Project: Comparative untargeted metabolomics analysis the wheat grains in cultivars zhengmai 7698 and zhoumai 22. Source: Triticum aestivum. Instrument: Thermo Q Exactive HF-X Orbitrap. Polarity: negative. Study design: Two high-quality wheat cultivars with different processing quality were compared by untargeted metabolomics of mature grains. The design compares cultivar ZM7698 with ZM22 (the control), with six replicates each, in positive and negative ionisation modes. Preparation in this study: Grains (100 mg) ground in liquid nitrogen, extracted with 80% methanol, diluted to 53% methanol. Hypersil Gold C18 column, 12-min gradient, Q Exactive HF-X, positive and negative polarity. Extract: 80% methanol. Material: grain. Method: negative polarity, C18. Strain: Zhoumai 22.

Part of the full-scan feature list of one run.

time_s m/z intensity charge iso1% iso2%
499 297.2435 3.6e8 1 20 2
499 365.2309 9.9e7 1 20 3
499 433.2184 2.2e7 1 23 4
499 501.2062 1.5e7 1 23 5
499 569.1936 1.0e7 1 25 6
500 375.3269 1.4e7 1 28 4
500 110.9747 1.2e7 - - -
500 559.3125 1.0e7 1 35 6
502 309.1742 3.1e7 1 16 2
503 112.9844 4.7e7 - - -
506 311.1687 1.9e7 1 19 4
507 562.3151 1.4e7 1 30 6
508 474.2626 4.5e7 1 24 4
510 441.3010 2.3e7 1 29 5
510 791.3690 1.7e7 1 43 12
511 723.3817 7.6e7 1 37 10
511 677.3758 6.0e7 1 37 10
511 559.3125 3.3e7 1 31 7
511 277.2172 1.8e7 1 19 3
512 112.9844 4.6e7 - - -
515 353.2004 1.9e7 1 17 4
516 112.9844 4.7e7 - - -
518 110.9746 1.3e7 - - -
519 512.2993 1.2e7 - - -
520 630.3028 1.4e7 1 33 7
520 666.0604 1.5e8 1 48 13
520 562.3152 1.0e8 1 30 6
520 502.2941 4.8e7 1 29 5
520 505.2574 3.1e7 1 31 6
521 723.3816 3.0e8 1 38 10
521 677.3758 2.4e8 1 35 10
521 791.3688 6.5e7 1 38 11
521 397.1350 3.9e7 1 15 3
521 859.3561 1.8e7 1 41 12
521 415.1457 1.4e7 1 17 5
521 745.3635 1.3e7 1 38 11
521 713.3528 1.2e7 1 33 28
523 393.2760 2.4e7 1 25 4
524 269.2122 1.1e7 1 20 -
525 431.2203 1.4e7 1 23 -
525 520.2681 1.0e7 1 25 5
526 476.2783 1.0e8 1 26 5
526 829.5801 3.1e7 - - -
526 544.2659 2.8e7 1 27 6
528 297.2434 1.3e7 1 20 -
530 344.2805 1.0e7 1 20 -
530 561.3283 9.5e7 1 30 6
530 515.3225 1.3e7 1 31 7
531 384.9354 3.1e7 1 8 -
531 520.9102 2.2e7 1 10 -
531 656.8857 1.1e7 1 14 6
531 316.9479 5.1e7 - - -
531 112.9844 5.0e7 - - -
531 452.9229 2.6e7 1 9 4
532 588.8980 1.8e7 - - -
533 529.3021 1.7e7 1 30 7
537 828.5767 6.2e7 - - -
537 595.2892 4.8e7 1 30 -
537 700.3062 1.5e7 1 30 8
537 538.3151 1.3e7 1 30 7
538 564.3308 2.8e8 1 30 6
538 632.3184 3.3e7 1 30 8
538 544.2658 1.3e8 1 27 5
538 504.3097 1.1e8 1 27 5
538 612.2533 3.5e7 1 25 6
538 995.6111 2.1e7 1 50 17
539 110.9746 1.4e7 - - -
539 768.5556 1.3e7 - - -
539 680.2408 2.3e7 1 27 7
539 748.2283 1.2e7 1 33 -
540 476.2782 7.5e8 1 25 4
540 520.2679 6.2e7 1 28 5
540 325.1842 2.8e7 1 20 5
540 714.5084 2.6e7 1 42 -
540 542.2501 1.4e7 1 29 -
541 561.3281 4.6e8 1 30 7
541 279.2328 2.2e8 1 21 2
541 515.3224 7.9e7 1 30 7
541 629.3157 1.7e7 1 29 8
541 110.9745 1.4e7 - - -
541 551.2994 1.3e7 1 32 43
541 699.3812 3.5e7 1 37 9
541 653.3756 2.9e7 1 34 9
541 490.2937 2.1e7 1 28 6
541 253.0927 1.2e7 1 10 -
541 435.2105 1.2e7 1 28 -
543 293.1792 4.2e8 1 15 4
543 361.1666 3.8e7 1 17 6
544 507.2727 1.3e8 1 27 5
544 575.2603 1.8e7 1 24 6
546 452.2784 2.4e7 1 25 4
548 526.3151 1.8e7 1 26 3
548 295.2278 1.1e7 1 21 -
548 271.2279 2.0e7 1 17 -
549 433.2360 2.0e7 1 24 3
551 368.2805 3.8e7 1 28 3
551 112.9846 3.2e7 - - -
552 564.3309 1.2e9 1 31 6
552 504.3098 6.5e8 1 28 5
552 632.3185 9.8e7 1 32 -
552 1083.6631 8.6e7 1 62 22
552 279.2328 6.7e7 1 21 -
552 1151.6504 2.5e7 1 62 23
552 554.3021 1.1e7 1 32 35
553 1219.6370 1.6e7 1 63 23
553 700.3060 3.6e7 1 34 8
553 770.6155 1.6e7 1 51 18
553 223.0280 1.1e7 - - -
553 350.2699 1.0e7 1 24 -
554 595.2891 1.2e8 1 30 7
555 768.2935 1.7e7 1 36 10
555 725.3971 1.1e7 1 37 11
555 836.2809 1.1e7 1 34 -
559 112.9844 4.3e7 - - -
559 452.2785 1.8e8 1 23 4
559 399.2752 3.9e7 1 24 3
559 520.2657 3.2e7 1 22 5
560 507.2729 4.9e8 1 26 5
560 575.2605 5.2e7 1 26 6
560 643.2482 1.6e7 1 29 9
560 711.2357 1.1e7 1 30 9
561 540.3310 1.0e8 1 28 5
562 480.3098 4.1e7 1 25 4
562 255.2329 3.0e7 1 17 -
562 537.3283 2.5e7 1 30 7
562 608.3187 1.2e7 1 33 8
562 110.9746 3.6e7 - - -
562 115.9195 1.3e7 - - -
563 433.2362 8.2e7 1 23 4
563 501.2241 1.5e7 1 22 4
563 301.2173 1.1e7 1 20 -
565 112.9845 5.0e7 - - -
568 271.2280 1.7e8 1 17 2
568 112.9845 5.3e7 - - -
568 339.2153 3.4e7 1 18 2
568 399.2753 3.3e7 1 26 4
568 549.1674 1.4e7 1 22 5
568 445.3689 1.1e7 1 33 6
568 225.2221 1.1e7 1 16 -
569 277.2173 2.6e8 1 20 2
569 345.2047 7.8e7 1 21 3
569 413.1923 1.9e7 1 23 4
569 227.2014 1.9e7 1 15 -
569 481.1797 1.6e7 1 22 4
572 483.2730 5.8e7 1 25 5
572 478.2942 3.3e7 1 24 -
573 826.5614 2.6e7 1 52 -
573 381.3375 2.0e7 1 25 4
574 566.3466 3.3e7 1 30 6
574 555.2844 2.3e7 1 27 6
574 506.3253 1.2e7 1 28 6
575 563.3437 1.7e7 1 25 -
575 281.2485 1.3e7 1 19 -
576 540.3310 7.4e8 1 28 6
576 480.3097 4.3e8 1 25 4
576 1035.6634 3.6e7 1 53 17
576 1103.6506 1.2e7 1 57 19
576 110.9747 1.1e7 - - -
576 608.3186 7.4e7 1 29 6
576 255.2328 3.9e7 1 18 2
576 676.3061 3.2e7 1 32 7
577 378.3014 2.1e7 1 24 3
577 744.2938 1.7e7 1 32 9
577 812.2811 1.3e7 1 34 10
577 453.2649 2.5e7 1 32 5
577 939.6060 1.0e7 1 58 -
578 985.6111 1.9e7 1 58 19
579 339.1999 1.7e7 1 22 5
584 571.2894 1.2e8 1 29 6
584 639.2770 1.3e7 1 31 6
584 782.4962 1.1e7 1 45 14
587 483.2142 1.7e7 1 25 4
589 301.2173 9.0e7 1 22 2
589 112.9845 4.9e7 - - -
589 116.9274 1.0e7 - - -
589 253.2172 9.3e7 1 16 1
589 327.2330 8.3e7 1 26 3
590 415.2256 1.9e8 1 24 4
590 566.3466 7.2e7 1 30 7
590 392.3172 6.6e7 1 26 4
590 506.3251 3.6e7 1 27 6
590 714.5088 2.2e8 1 43 13
590 375.2752 1.1e8 1 23 3
590 343.2853 2.8e7 1 23 3
590 426.3014 2.0e7 1 31 6
590 551.2606 1.7e7 1 28 -
590 311.2592 1.2e7 1 19 -
590 754.5035 1.1e7 1 43 11
591 483.2729 6.9e8 1 24 -
591 835.5327 1.1e8 1 42 11
591 409.2361 5.1e7 1 21 3
591 859.5348 4.8e7 1 45 28
591 473.3274 2.2e7 1 31 5
591 255.2328 2.1e7 1 18 -
591 745.5036 1.2e7 1 46 17
591 313.2749 1.2e7 1 21 -
591 478.2941 6.0e7 1 27 -
591 112.9844 4.6e7 - - -
591 509.2885 1.0e7 1 25 -
591 1001.7414 1.0e7 1 69 -
592 833.5197 2.3e8 1 49 -
593 520.9103 4.1e7 1 9 -
593 303.2330 1.6e8 1 24 2
593 452.9230 4.3e7 1 9 -
593 588.8980 3.4e7 1 12 5
593 656.8857 2.1e7 1 13 6
593 381.2318 1.1e7 1 21 -
594 724.8732 1.3e7 - - -
594 285.2436 1.1e7 1 18 -
595 110.9746 7.5e7 - - -
595 316.9479 6.6e7 - - -
596 384.9355 4.5e7 - - -
596 241.2172 4.0e7 1 16 -
596 130.9431 1.1e7 - - -
596 116.9274 1.3e7 - - -
598 619.1705 1.3e7 1 22 -
598 551.1829 2.3e7 1 27 -
598 770.6154 1.5e7 1 45 -
600 279.2329 2.3e9 1 20 2
600 485.2827 1.9e8 1 32 6
600 483.1954 3.8e7 1 23 5
600 785.4181 1.6e7 1 44 -
600 842.6734 1.2e7 1 57 19
600 379.1583 1.0e7 1 29 -
600 347.2204 3.3e8 1 21 3
600 581.4555 9.2e7 1 41 9
600 325.2384 3.0e7 1 23 3
600 559.4732 1.6e7 1 36 7
600 1000.7381 1.6e7 - - -
600 883.6780 1.2e7 1 60 20
600 1019.6529 1.1e7 1 57 20
600 299.2589 1.1e7 1 18 -
600 976.7379 1.1e7 - - -
601 415.2080 6.7e7 1 22 4
601 649.4431 5.1e7 1 39 10
601 717.4306 3.1e7 1 39 9
601 951.6652 1.5e7 1 57 20
601 441.3011 2.8e7 1 32 -
607 597.3050 1.5e7 1 31 8
608 112.9844 5.6e7 - - -
609 901.5069 2.1e7 1 47 -
610 435.2517 1.2e7 1 21 -
610 581.5265 1.8e7 1 44 -
611 588.8981 2.6e7 - - -
612 830.5928 1.1e7 - - -
614 520.9104 3.1e7 - - -
614 656.8857 1.6e7 - - -
615 112.9845 5.4e7 - - -
615 509.2887 3.9e7 1 27 5
616 724.8733 1.0e7 - - -
618 489.2779 1.4e7 1 32 5
620 299.2592 1.8e7 1 20 -
622 459.1956 2.7e7 1 21 4
622 527.1828 2.0e7 1 24 5
622 255.2330 2.7e8 1 18 2
622 738.5090 5.7e7 1 45 19
622 391.2083 3.3e7 1 20 3
622 533.4555 2.9e7 1 36 7
622 601.4432 1.5e7 1 35 9
622 669.4297 1.4e7 1 39 9
623 323.2205 1.3e8 1 18 2
623 737.4183 1.1e7 1 40 10
625 595.1702 1.1e7 1 26 -
628 391.2257 9.3e7 1 21 3
628 459.2132 2.0e7 1 23 -
629 831.5041 2.3e7 - - -
631 112.9845 5.7e7 - - -
632 832.5076 1.1e7 - - -
634 568.3623 1.2e7 1 34 6
635 473.2828 7.1e7 1 31 5
635 281.2487 3.0e8 1 19 2
635 349.2361 1.1e8 1 22 3
635 417.2237 3.0e7 1 23 4
635 485.2111 2.6e7 1 24 5
635 553.1988 2.0e7 1 25 5
635 585.4869 1.6e7 1 41 8
637 621.1862 1.1e7 1 28 6
638 112.9845 5.2e7 - - -
641 403.3067 2.1e7 1 25 4
642 180.9723 2.3e7 - - -
642 130.9431 2.0e7 - - -
645 316.9479 7.1e7 - - -
646 248.9604 5.9e7 - - -
646 384.9356 4.9e7 - - -
646 452.9231 4.3e7 1 9 3
646 520.9105 3.9e7 - - -
646 588.8982 3.5e7 - - -
646 656.8858 2.3e7 1 13 6
646 724.8735 1.7e7 1 14 -
646 792.8610 1.2e7 - - -
655 745.5034 4.4e7 1 46 -
656 403.3583 4.6e7 1 29 4
657 417.2414 1.0e7 1 22 4
658 695.4667 1.5e7 1 45 12
658 738.5092 1.5e8 1 45 -
659 806.4965 1.6e7 1 45 -
661 425.3065 2.4e7 1 30 5
663 112.9845 5.4e7 - - -
664 110.9746 1.3e7 - - -
666 223.0281 1.3e7 - - -
668 740.5213 3.5e7 1 35 -
668 857.5193 3.6e7 1 50 15
669 327.2906 3.2e7 1 23 3
671 112.9845 5.3e7 - - -
672 373.3113 1.5e7 1 28 4
672 823.5588 1.4e7 1 55 16
674 283.2643 5.0e7 1 20 2
674 351.2518 2.5e7 1 21 2
677 577.4267 1.1e7 1 43 9
679 115.9196 3.9e7 - - -
680 609.5581 1.2e7 1 42 10
680 132.9224 1.0e7 - - -
682 115.9196 3.9e7 - - -
683 130.9431 1.7e7 - - -
685 514.8934 1.4e7 1 11 -
685 582.8812 1.1e7 1 12 -
688 446.9061 1.7e7 1 9 -
689 378.9186 3.3e7 1 8 2
691 576.8642 1.6e7 - - -
694 508.8764 2.7e7 1 10 -
694 802.5614 1.5e7 - - -
694 706.8224 1.0e7 1 16 9
697 638.8348 2.0e7 1 15 -
698 570.8472 3.4e7 1 11 -
699 714.5533 1.4e7 1 41 -
701 160.9760 6.0e7 - - -
704 434.8721 5.4e7 1 9 1
704 502.8598 4.1e7 1 10 -
704 632.8177 1.8e7 1 14 -
704 700.8052 1.5e7 1 16 -
704 564.8301 1.4e7 1 11 -
706 804.5768 1.6e7 1 50 15
711 240.9336 2.2e7 1 3 5
712 110.9746 1.3e8 1 1 5
712 164.9265 4.7e7 1 2 33
712 160.8413 4.1e7 - - -
712 162.8383 3.9e7 1 2 32
712 294.8854 2.4e7 1 5 32
712 126.8799 1.2e7 - - -
713 170.8701 1.2e7 - - -
